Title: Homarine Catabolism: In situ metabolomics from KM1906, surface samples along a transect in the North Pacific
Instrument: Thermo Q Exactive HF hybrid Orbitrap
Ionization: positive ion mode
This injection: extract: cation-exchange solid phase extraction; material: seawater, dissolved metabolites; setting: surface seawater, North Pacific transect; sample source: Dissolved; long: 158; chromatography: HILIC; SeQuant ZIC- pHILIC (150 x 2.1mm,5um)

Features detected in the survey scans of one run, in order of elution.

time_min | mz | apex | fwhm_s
9.88 | 213.036 | 1.3e5 | 16
9.88 | 166.053 | 5.6e4 | 12
9.88 | 63.027 | 3.8e4 | 12
9.88 | 259.072 | 2.8e4 | 20
9.88 | 188.027 | 2.3e4 | 67
9.88 | 207.028 | 2.1e4 | 12
9.89 | 125.071 | 1.4e5 | 45
9.89 | 152.046 | 1.3e5 | 16
9.89 | 100.040 | 4.2e4 | 19
9.89 | 247.050 | 2.1e4 | 9
9.89 | 105.068 | 2.0e4 | 10
9.89 | 122.081 | 1.8e4 | 28
9.89 | 273.145 | 1.8e4 | 13
9.89 | 319.001 | 1.8e4 | 10
9.89 | 107.086 | 1.7e4 | 30
9.91 | 146.118 | 1.3e5 | 16
9.91 | 400.974 | 3.8e4 | 18
9.91 | 200.968 | 2.6e4 | 43
9.91 | 188.092 | 2.2e4 | 20
9.91 | 282.031 | 2.1e4 | 23
9.91 | 284.295 | 2.0e4 | 16
9.91 | 147.081 | 1.8e4 | 9
9.92 | 130.069 | 1.0e5 | 15
9.92 | 182.045 | 7.3e4 | 15
9.94 | 196.061 | 7.2e4 | 15
9.94 | 165.018 | 6.2e4 | 15
9.94 | 102.055 | 2.6e4 | 18
9.94 | 245.064 | 2.0e4 | 28
9.94 | 126.066 | 2.0e4 | 12
9.94 | 304.249 | 1.7e4 | 20
9.95 | 183.161 | 3.1e4 | 95
9.95 | 115.087 | 1.7e4 | 50
9.97 | 143.045 | 6.4e4 | 14
9.97 | 271.129 | 3.2e4 | 12
9.97 | 422.956 | 3.2e4 | 15
9.97 | 226.035 | 2.0e4 | 22
9.98 | 174.998 | 2.2e4 | 16
9.98 | 204.027 | 2.1e4 | 14
9.98 | 97.065 | 1.8e4 | 11
9.98 | 174.113 | 1.8e4 | 30
